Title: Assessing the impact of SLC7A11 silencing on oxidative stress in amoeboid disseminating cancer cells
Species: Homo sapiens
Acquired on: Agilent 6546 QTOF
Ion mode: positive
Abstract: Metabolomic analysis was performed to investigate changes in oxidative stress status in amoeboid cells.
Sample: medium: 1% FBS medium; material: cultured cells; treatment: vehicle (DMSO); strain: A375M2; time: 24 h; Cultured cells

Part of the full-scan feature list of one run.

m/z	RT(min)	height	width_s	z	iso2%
220.882	0.42	6.3e3	8	-	-
328.268	0.47	1.3e4	17	-	-
112.111	0.47	1.2e4	13	-	-
143.153	0.50	1.3e4	15	-	-
203.221	0.50	6.9e3	10	-	-
120.935	0.52	2.3e4	8	-	-
129.137	0.52	1.6e4	12	1	-
204.887	0.55	1.1e4	12	-	-
243.897	0.57	5.7e3	29	-	-
288.839	0.59	6.2e3	7	-	-
117.930	0.64	1.6e4	25	-	-
126.935	0.64	1.4e4	18	-	-
282.891	0.64	9.3e3	16	-	-
252.863	0.64	9.1e3	14	-	-
101.949	0.65	2.5e4	8	-	-
298.868	0.67	2.1e4	18	-	-
218.888	0.67	7.6e3	38	-	-
109.942	0.67	7.0e3	27	-	-
116.940	0.69	3.1e4	48	-	-
224.885	0.69	5.5e3	12	-	-
236.898	0.72	3.2e4	41	-	-
118.946	0.72	7.3e3	41	-	-
258.880	0.72	5.8e3	15	-	-
450.808	0.74	7.7e3	35	-	-
233.889	0.74	7.0e3	18	-	-
610.807	0.77	5.6e3	8	-	-
226.895	0.79	1.0e4	25	-	-
207.922	0.80	1.5e4	23	-	-
239.965	0.82	1.3e4	43	-	-
434.842	0.82	1.0e4	40	-	-
510.824	0.82	7.2e3	28	-	-
218.948	0.82	5.8e3	8	-	-
414.838	0.84	3.2e4	24	-	-
314.877	0.84	1.1e4	25	-	-
218.909	0.84	7.9e3	43	-	-
436.819	0.84	6.2e3	29	-	-
302.890	0.85	2.5e4	29	-	-
612.781	0.85	8.9e3	27	-	-
118.927	0.85	7.8e3	51	-	-
380.865	0.85	6.6e3	25	-	-
228.922	0.87	1.3e4	26	-	-
420.854	0.87	1.2e4	25	-	-
200.937	0.87	6.0e3	37	-	-
628.745	0.87	5.8e3	24	-	-
590.800	0.89	1.9e4	29	-	-
198.917	0.89	1.5e4	25	-	-
307.883	0.89	5.9e3	16	-	-
358.880	0.90	1.2e4	25	-	-
396.827	0.90	1.0e4	23	-	-
136.061	0.90	6.2e3	33	-	-
402.858	0.90	6.0e3	25	-	-
200.928	0.92	3.2e4	23	-	-
398.872	0.92	3.2e4	26	-	-
196.916	0.92	1.3e4	24	-	-
596.821	0.92	6.0e3	6	-	-
552.854	0.94	2.4e4	96	-	-
296.915	0.94	6.2e3	25	-	-
396.884	0.94	5.5e3	18	-	-
788.742	0.95	7.1e3	30	-	-
306.889	0.95	7.0e3	21	2	-
152.907	0.97	6.7e3	27	-	-
596.815	0.99	6.2e3	34	-	-
278.905	1.00	1.8e4	26	-	-
443.790	1.00	6.8e3	40	-	-
619.752	1.00	5.8e3	18	-	-
574.833	1.02	1.2e4	35	-	-
750.798	1.02	6.0e3	18	-	-
766.762	1.04	9.8e3	35	-	-
626.769	1.05	6.2e3	36	-	-
428.826	1.09	2.5e4	43	-	-
427.825	1.12	1.2e4	22	-	-
410.816	1.12	7.2e3	43	-	-
394.850	1.15	6.0e3	41	-	-
748.811	1.15	5.7e3	12	-	-
604.788	1.17	1.5e4	27	-	-
619.752	1.17	8.1e3	21	-	-
202.923	1.19	1.4e4	22	-	-
196.915	1.19	1.3e4	11	-	-
610.804	1.19	1.0e4	34	-	-
750.792	1.19	6.2e3	34	-	-
112.050	1.19	5.8e3	22	-	-
412.860	1.20	3.4e4	39	1	7
418.877	1.20	6.6e3	34	-	-
786.765	1.24	9.8e3	15	-	-
802.729	1.24	6.3e3	26	-	-
220.933	1.25	3.3e4	25	-	-
588.822	1.25	2.4e4	24	1	-
594.839	1.25	6.6e3	24	-	-
121.050	1.27	3.0e4	41	1	18
962.726	1.27	7.0e3	20	-	-
405.844	1.29	1.8e4	51	-	-
603.786	1.29	7.5e3	30	-	-
962.740	1.29	6.1e3	9	-	-
126.054	1.30	1.8e4	68	-	-
252.142	1.30	1.3e4	111	-	-
770.798	1.30	6.2e3	17	-	-
779.748	1.34	5.8e3	26	-	-
1118.690	1.35	5.7e3	33	-	-
922.003	1.40	1.6e4	118	-	-
1102.712	1.42	5.9e3	24	-	-
728.817	1.44	9.2e3	51	-	-
1109.694	1.44	8.2e3	27	-	-
1056.782	1.45	8.9e3	26	-	-
757.769	1.45	8.0e3	31	-	-
103.955	1.45	6.4e3	37	-	-
136.061	1.45	5.8e3	29	-	-
581.807	1.47	2.6e4	30	-	-
704.858	1.49	1.6e4	26	-	-
1080.742	1.49	8.7e3	30	-	-
1232.745	1.49	6.4e3	24	-	-
375.917	1.49	5.9e3	53	-	-
880.820	1.50	1.2e4	24	-	-
160.964	1.50	1.1e4	41	-	-
933.732	1.52	6.2e3	30	-	-
1308.636	1.52	5.9e3	29	-	-
1080.769	1.52	5.3e3	25	-	-
902.800	1.54	2.7e4	42	-	-
1628.631	1.54	5.5e3	34	-	-
1094.730	1.55	2.3e4	43	-	-
1270.692	1.55	1.2e4	35	1	-
159.963	1.55	1.2e4	53	-	-
1430.688	1.55	8.9e3	34	-	-
1644.596	1.55	6.3e3	31	1	-
354.937	1.55	5.4e3	31	-	-
918.767	1.57	2.5e4	51	1	-
198.961	1.57	2.1e4	21	-	-
507.999	1.57	1.5e4	21	1	-
528.895	1.59	2.8e4	30	-	-
1254.727	1.60	1.7e4	29	-	-
1078.763	1.62	2.6e4	35	-	-
177.974	1.62	1.4e4	36	-	-
1446.654	1.62	5.6e3	28	-	-
1452.668	1.64	9.5e3	36	1	-
112.954	1.64	6.9e3	33	-	-
1468.634	1.65	1.1e4	44	-	-
1276.706	1.70	1.6e4	43	-	-
110.939	1.72	1.1e4	51	-	-
178.974	1.74	1.3e4	42	-	-
1292.672	1.75	1.9e4	51	-	-
1100.743	1.77	1.9e4	50	-	-
904.780	1.77	7.2e3	25	1	-
1490.615	1.77	7.1e3	53	-	-
104.106	1.80	5.3e3	67	-	-
1308.640	1.82	8.0e3	47	-	-
552.874	1.84	9.9e3	11	-	-
1116.709	1.87	2.3e4	61	-	-
780.769	1.89	5.8e3	12	-	-
924.781	1.90	1.9e4	65	1	20
582.813	1.90	7.4e3	51	-	-
1298.686	1.94	6.9e3	46	-	-
198.961	1.95	2.4e4	15	-	-
568.845	1.95	7.3e3	71	-	-
748.819	1.97	2.0e4	75	-	-
1132.677	1.99	1.2e4	73	1	15
551.868	2.02	6.5e3	64	-	-
594.839	2.02	5.5e3	14	-	-
572.858	2.04	2.2e4	83	1	-
1330.618	2.04	6.0e3	50	-	-
940.747	2.07	2.4e4	75	-	-
1138.690	2.07	1.2e4	44	1	-
567.846	2.07	6.5e3	85	-	-
764.785	2.09	2.7e4	66	-	-
396.895	2.10	2.8e4	61	-	-
1314.651	2.10	9.3e3	53	1	28
946.762	2.10	8.0e3	56	-	-
392.883	2.15	7.5e3	93	-	-
406.852	2.19	2.2e4	61	-	-
770.801	2.19	9.0e3	48	-	-
372.869	2.22	3.4e4	89	-	-
1122.725	2.22	7.8e3	59	-	-
394.872	2.24	7.3e3	67	-	-
391.883	2.25	9.0e3	65	-	-
956.715	2.27	1.5e4	61	1	-
588.823	2.32	3.5e4	56	-	-
1154.656	2.34	7.4e3	47	-	-
581.808	2.34	5.8e3	23	-	-
1160.669	2.39	5.3e3	29	-	-
780.752	2.40	1.5e4	53	1	-
962.729	2.40	1.1e4	50	-	-
594.839	2.40	1.1e4	41	-	-
110.059	2.40	6.7e3	48	-	-
978.693	2.42	7.6e3	43	-	-
582.815	2.44	6.8e3	25	-	-
984.709	2.44	6.5e3	29	-	-
116.940	2.47	2.8e4	54	-	-
1154.671	2.47	6.4e3	11	-	-
214.926	2.50	1.7e4	15	-	-
202.923	2.52	1.5e4	45	-	-
212.878	2.52	9.1e3	52	-	-
604.789	2.55	1.8e4	40	-	-
786.767	2.55	1.2e4	39	1	-
410.816	2.55	9.2e3	38	-	-
246.933	2.55	7.6e3	42	-	-
1116.719	2.55	6.6e3	8	-	-
230.889	2.59	1.3e4	42	-	-
808.748	2.59	6.8e3	24	-	-
200.928	2.59	6.3e3	42	-	-
196.915	2.60	1.4e4	56	-	-
394.849	2.60	7.9e3	39	-	-
984.720	2.60	5.6e3	5	-	-
